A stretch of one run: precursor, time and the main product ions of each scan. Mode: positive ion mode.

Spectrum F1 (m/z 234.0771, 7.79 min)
234.078[100], 144.994[71], 217.108[15], 112.074[15], 173.082[4]

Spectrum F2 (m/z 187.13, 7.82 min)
187.127[100], 88.023[77], 104.993[59], 83.087[9], 142.069[6]

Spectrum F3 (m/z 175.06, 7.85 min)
129.105[100], 175.058[28], 128.101[8], 118.087[6], 140.080[4]

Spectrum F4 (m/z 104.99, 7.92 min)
58.066[100], 60.082[8], 59.070[7]

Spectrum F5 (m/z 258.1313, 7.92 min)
258.132[100], 171.063[54], 155.068[26], 58.066[11], 217.015[3], 123.117[2], 176.067[2]

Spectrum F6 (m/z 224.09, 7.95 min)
224.093[100], 161.060[28], 206.082[26], 149.024[6], 120.045[6], 138.055[3], 160.988[3], 164.071[3], 165.055[3], 107.050[1], 60.046[1], 177.055[1], 136.052[1], 161.012[1], 148.077[1], 138.969[1], 176.072[1], 162.064[1]

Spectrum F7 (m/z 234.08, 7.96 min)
234.078[100], 144.994[66], 217.108[21], 112.074[20], 88.023[5], 173.081[4]

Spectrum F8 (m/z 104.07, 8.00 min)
58.066[100], 104.072[26], 60.082[22]

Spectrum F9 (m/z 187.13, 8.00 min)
187.127[100], 88.022[71], 104.993[38], 83.087[11], 142.069[4], 105.049[3]

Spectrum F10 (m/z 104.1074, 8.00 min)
104.108[100], 58.066[48], 60.082[13], 59.070[1]

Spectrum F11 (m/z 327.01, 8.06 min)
98.985[100], 174.993[46], 251.001[16]

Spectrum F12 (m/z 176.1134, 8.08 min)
129.105[100], 118.087[19], 149.024[17], 176.114[9], 140.080[3]

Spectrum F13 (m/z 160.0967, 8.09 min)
160.097[100], 114.092[28], 70.066[13], 118.968[6], 142.087[5], 143.082[4], 72.082[4], 114.056[2], 154.966[2], 88.076[1], 144.081[1]

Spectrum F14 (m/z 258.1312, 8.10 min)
258.132[100], 171.063[58], 155.068[26], 172.067[2]

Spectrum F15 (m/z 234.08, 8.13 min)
234.078[100], 144.993[67], 112.074[18], 217.108[13], 173.081[3]

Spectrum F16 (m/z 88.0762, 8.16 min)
88.077[100], 70.066[25], 72.082[10], 72.045[7]

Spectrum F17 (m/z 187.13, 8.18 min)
187.127[100], 88.023[75], 104.993[18], 83.087[12], 142.069[4]

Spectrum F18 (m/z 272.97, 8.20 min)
272.971[100], 116.071[15], 173.093[13], 187.038[7], 112.021[6], 60.045[5]

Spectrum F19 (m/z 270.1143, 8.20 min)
60.046[100], 270.116[93], 104.052[65], 86.042[31], 212.096[25], 90.056[21], 116.052[9], 252.105[8], 103.056[8], 134.063[6], 107.050[3]

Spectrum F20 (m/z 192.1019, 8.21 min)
192.103[100], 133.065[22], 145.065[15], 162.092[11], 174.092[9], 147.081[7], 157.066[5], 175.076[5], 107.050[5], 59.050[2], 98.061[2], 161.084[1], 145.100[1], 146.069[1], 162.113[1], 175.094[1]

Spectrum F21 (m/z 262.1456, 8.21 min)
244.136[100], 262.147[25], 243.140[10], 104.993[8], 245.140[6]

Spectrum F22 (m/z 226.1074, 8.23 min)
60.046[100], 226.108[36], 90.056[11], 107.050[5], 190.086[3], 208.098[3], 147.045[3]

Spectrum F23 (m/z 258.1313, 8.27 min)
258.132[100], 171.063[56], 155.068[23], 172.067[2]

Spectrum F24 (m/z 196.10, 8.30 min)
154.978[100], 172.989[89], 149.973[52], 131.962[38], 107.050[20], 196.097[18], 60.046[15], 178.087[7], 155.982[4], 89.061[4], 167.983[4], 173.992[3]

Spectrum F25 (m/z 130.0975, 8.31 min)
70.066[100], 112.088[27], 130.098[17], 71.050[7], 84.082[4], 60.057[4], 71.069[3]

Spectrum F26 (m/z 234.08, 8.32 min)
234.078[100], 144.993[69], 112.074[16], 217.108[9]

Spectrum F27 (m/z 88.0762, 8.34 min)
88.077[100], 70.066[24], 72.082[22], 72.045[7], 68.050[1]

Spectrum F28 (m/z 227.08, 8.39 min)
60.046[100], 227.082[33], 167.055[11], 90.056[10], 107.050[5], 96.006[5], 84.082[5], 210.052[4], 61.049[4], 190.087[4], 182.058[4], 208.097[3], 114.962[3]

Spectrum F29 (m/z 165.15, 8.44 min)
142.035[100], 88.107[72], 148.127[72], 119.020[30], 160.046[16], 143.037[15], 124.025[9], 120.081[8], 137.030[8], 101.009[5], 121.976[4], 149.131[4], 120.020[3], 87.100[3]

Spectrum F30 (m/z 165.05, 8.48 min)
142.035[100], 148.128[94], 88.107[86], 119.020[33], 160.046[21], 143.036[10], 124.025[9], 137.030[9], 101.009[5], 133.128[4], 121.976[4], 120.082[4], 87.101[4], 149.131[3]

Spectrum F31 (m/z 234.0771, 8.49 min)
234.078[100], 144.994[71], 112.074[18], 217.108[3]

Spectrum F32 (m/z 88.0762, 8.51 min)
88.077[100], 70.066[25], 72.082[20], 72.045[7]

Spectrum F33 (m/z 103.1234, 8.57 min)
60.082[100], 103.124[47], 61.012[4], 58.066[3]

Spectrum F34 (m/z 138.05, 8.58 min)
138.053[100], 121.029[4], 56.966[3], 83.018[3], 109.972[3], 70.102[3], 58.992[3], 85.086[3], 59.049[2]

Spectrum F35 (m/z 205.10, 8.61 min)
188.071[100], 163.969[53], 181.980[28], 149.024[22], 146.061[18], 142.036[12], 119.979[8], 189.075[7], 159.092[4], 116.054[4], 144.081[3]

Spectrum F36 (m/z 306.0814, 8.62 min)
174.039[100], 306.082[74], 219.175[18], 175.043[3]

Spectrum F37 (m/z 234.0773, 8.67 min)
234.078[100], 144.994[74], 112.074[19]

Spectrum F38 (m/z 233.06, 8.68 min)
144.994[100], 112.074[26]

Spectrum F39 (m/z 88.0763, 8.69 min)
88.077[100], 72.082[26], 70.066[25], 72.045[6]

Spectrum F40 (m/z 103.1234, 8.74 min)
60.082[100], 103.124[50], 58.066[5], 86.061[5]

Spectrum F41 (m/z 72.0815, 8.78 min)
72.082[100], 55.055[56], 57.058[17], 56.051[4], 53.040[2]

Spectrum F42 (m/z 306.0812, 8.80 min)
174.039[100], 306.082[79], 219.175[22], 261.030[3]

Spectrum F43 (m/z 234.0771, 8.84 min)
234.078[100], 144.993[70], 112.074[16], 217.108[3]

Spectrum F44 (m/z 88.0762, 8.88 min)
88.077[100], 72.082[33], 70.066[26], 72.045[8]

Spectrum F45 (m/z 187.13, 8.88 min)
187.127[100], 88.022[88], 104.993[42], 83.086[12], 146.061[9]

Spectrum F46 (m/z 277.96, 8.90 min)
104.993[100], 149.024[26], 256.048[24], 238.037[11], 157.050[9], 189.008[5], 236.024[4], 158.997[4]

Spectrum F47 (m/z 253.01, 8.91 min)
253.013[100], 230.047[65], 171.009[35], 98.985[29], 212.036[14], 189.020[12], 81.043[10], 72.082[10], 174.992[4], 230.069[4], 197.118[3], 231.052[3], 56.947[3]

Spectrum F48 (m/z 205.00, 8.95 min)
163.969[100], 181.980[55], 149.024[27], 119.979[17], 142.036[16], 188.071[11], 138.055[5], 78.953[4], 122.942[4]

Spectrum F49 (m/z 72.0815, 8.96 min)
72.082[100], 55.055[63], 57.058[20], 56.051[4], 53.040[2]

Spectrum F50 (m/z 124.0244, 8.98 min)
119.020[100], 120.020[10], 101.009[10], 111.021[10]

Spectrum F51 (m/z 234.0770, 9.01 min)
234.078[100], 144.994[75], 112.074[16], 217.108[15], 173.082[4], 88.022[2]

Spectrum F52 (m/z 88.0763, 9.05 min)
88.077[100], 72.082[41], 70.066[26], 72.045[8]

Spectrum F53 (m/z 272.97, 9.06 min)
272.971[100], 231.030[29], 116.987[16], 98.976[9], 134.997[9], 155.082[8], 116.071[7], 203.035[6], 86.894[4]

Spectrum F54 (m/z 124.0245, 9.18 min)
119.020[100], 101.009[12], 120.020[9], 111.021[7]

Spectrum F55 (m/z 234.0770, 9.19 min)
234.078[100], 144.994[75], 112.074[18], 217.108[16], 173.082[5], 88.022[4]

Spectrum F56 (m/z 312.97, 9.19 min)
91.055[100], 289.952[90], 149.024[51], 307.962[35], 271.940[15], 272.971[10], 98.976[9], 116.986[6], 205.087[5], 290.954[4]

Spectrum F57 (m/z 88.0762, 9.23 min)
88.077[100], 72.082[48], 70.066[26], 72.045[9]

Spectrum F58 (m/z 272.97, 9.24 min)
272.971[100], 98.976[11], 116.987[9], 134.997[5], 269.810[3], 83.993[3], 129.056[2], 98.006[2]

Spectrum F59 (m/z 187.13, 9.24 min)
187.127[100], 88.022[79], 104.993[69], 83.086[10], 142.069[4], 105.049[3]

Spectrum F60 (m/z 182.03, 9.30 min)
116.987[100], 98.976[86], 134.997[81], 158.013[14], 140.003[9], 153.007[9], 117.990[5], 136.001[5], 99.980[5]

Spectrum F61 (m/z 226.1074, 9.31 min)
60.046[100], 226.109[34], 90.056[11], 160.988[4], 107.050[4], 114.962[4], 208.097[3], 190.087[3]

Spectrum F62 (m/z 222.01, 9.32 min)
158.013[100], 98.976[72], 116.987[70], 134.997[59], 140.003[50], 180.979[26], 198.990[20], 176.024[12], 153.008[7], 175.087[7], 149.024[5], 177.056[4]

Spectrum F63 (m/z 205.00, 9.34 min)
72.082[100], 163.969[94], 181.980[54], 149.024[48], 142.036[20], 119.979[19], 188.073[8], 188.090[7], 57.071[5], 122.943[5], 116.054[5], 90.056[4], 170.082[3], 158.964[3], 140.953[3], 160.046[3], 78.953[3]

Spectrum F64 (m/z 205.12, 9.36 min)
72.082[100], 163.969[75], 181.980[44], 149.024[38], 142.036[27], 119.979[12], 188.093[10], 205.119[9], 116.054[6], 188.072[6], 90.056[4], 57.071[4], 170.082[4], 164.973[3]

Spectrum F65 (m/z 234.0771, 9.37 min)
234.078[100], 144.994[74], 112.074[20], 217.108[14], 173.082[4], 88.022[3]

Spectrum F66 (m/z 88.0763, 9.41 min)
88.077[100], 72.082[41], 70.066[24], 72.045[7]

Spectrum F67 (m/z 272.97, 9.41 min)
272.971[100], 214.091[8], 98.976[6], 204.019[6], 213.098[6], 245.962[5], 116.986[4], 106.029[4], 154.908[3], 85.009[3], 105.999[3]

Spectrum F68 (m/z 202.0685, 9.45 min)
202.069[100], 143.032[94], 177.981[50], 179.979[15], 159.970[15], 118.968[12], 178.984[12], 133.991[9], 100.076[7], 114.056[4], 58.066[3], 161.969[3], 166.048[3]

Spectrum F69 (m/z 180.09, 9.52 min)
116.987[100], 98.976[94], 134.997[78], 158.013[15], 140.003[11], 153.008[9], 85.029[5], 120.066[4]

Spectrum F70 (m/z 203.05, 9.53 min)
203.054[100], 143.032[45], 179.979[12], 144.036[6], 157.050[5], 161.968[3], 101.018[2], 135.989[2], 133.050[2]

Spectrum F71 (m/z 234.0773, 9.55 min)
234.078[100], 144.994[70], 112.074[17], 217.108[5]

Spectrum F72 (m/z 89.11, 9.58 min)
72.082[100], 72.045[19], 70.066[12]

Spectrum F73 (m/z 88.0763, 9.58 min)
88.077[100], 72.082[39], 70.066[24], 72.045[7]

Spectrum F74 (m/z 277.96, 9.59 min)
104.993[100], 149.024[36], 157.050[16], 146.022[5], 57.071[4]

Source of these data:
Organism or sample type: Avena barbata
Instrument: Q Exactive
Preparation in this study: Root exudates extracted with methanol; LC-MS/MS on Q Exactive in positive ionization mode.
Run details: setting: hydroponic culture; time: 9 weeks; extract: methanol; material: root exudate; method: positive mode, MS/MS, Q Exactive
Project: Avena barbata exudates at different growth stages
